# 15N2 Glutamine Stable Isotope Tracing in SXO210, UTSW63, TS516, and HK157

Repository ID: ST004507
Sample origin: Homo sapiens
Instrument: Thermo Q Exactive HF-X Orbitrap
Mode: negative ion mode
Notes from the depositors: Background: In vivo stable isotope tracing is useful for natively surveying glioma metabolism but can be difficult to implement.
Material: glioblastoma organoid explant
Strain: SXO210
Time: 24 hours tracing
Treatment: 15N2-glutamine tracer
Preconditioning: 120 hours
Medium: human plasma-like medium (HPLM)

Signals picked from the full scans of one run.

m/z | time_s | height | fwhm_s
224.166 | 174 | 1.9e5 | 73
135.942 | 174 | 1.8e5 | 13
113.061 | 174 | 1.4e5 | 46
178.963 | 174 | 1.0e5 | 10
173.963 | 174 | 8.9e4 | 19
197.155 | 174 | 7.5e4 | 10
125.036 | 176 | 2.1e5 | 32
422.187 | 176 | 1.5e5 | 14
123.056 | 176 | 1.5e5 | 46
135.948 | 176 | 1.4e5 | 8
267.144 | 176 | 1.1e5 | 8
127.002 | 176 | 8.7e4 | 16
772.551 | 176 | 8.7e4 | 10
197.082 | 177 | 9.2e4 | 34
120.035 | 178 | 4.7e5 | 137
237.077 | 178 | 2.5e5 | 35
155.038 | 178 | 1.4e5 | 28
772.530 | 178 | 1.2e5 | 26
818.558 | 178 | 1.0e5 | 21
745.560 | 178 | 1.0e5 | 7
211.028 | 178 | 8.4e4 | 9
192.030 | 178 | 7.0e4 | 9
194.939 | 179 | 1.2e5 | 18
224.093 | 179 | 9.7e4 | 17
116.960 | 179 | 9.4e4 | 32
124.002 | 179 | 7.6e4 | 11
154.015 | 179 | 6.9e4 | 10
165.059 | 180 | 4.3e5 | 16
173.958 | 180 | 3.8e5 | 80
227.129 | 180 | 2.0e5 | 14
157.006 | 180 | 1.8e5 | 72
76.983 | 180 | 1.7e5 | 23
284.096 | 180 | 1.5e5 | 33
175.061 | 180 | 1.4e5 | 23
184.002 | 180 | 1.3e5 | 38
149.024 | 180 | 1.3e5 | 27
299.027 | 181 | 6.3e5 | 112
143.071 | 181 | 6.1e5 | 34
156.999 | 181 | 4.0e5 | 94
152.986 | 181 | 3.7e5 | 19
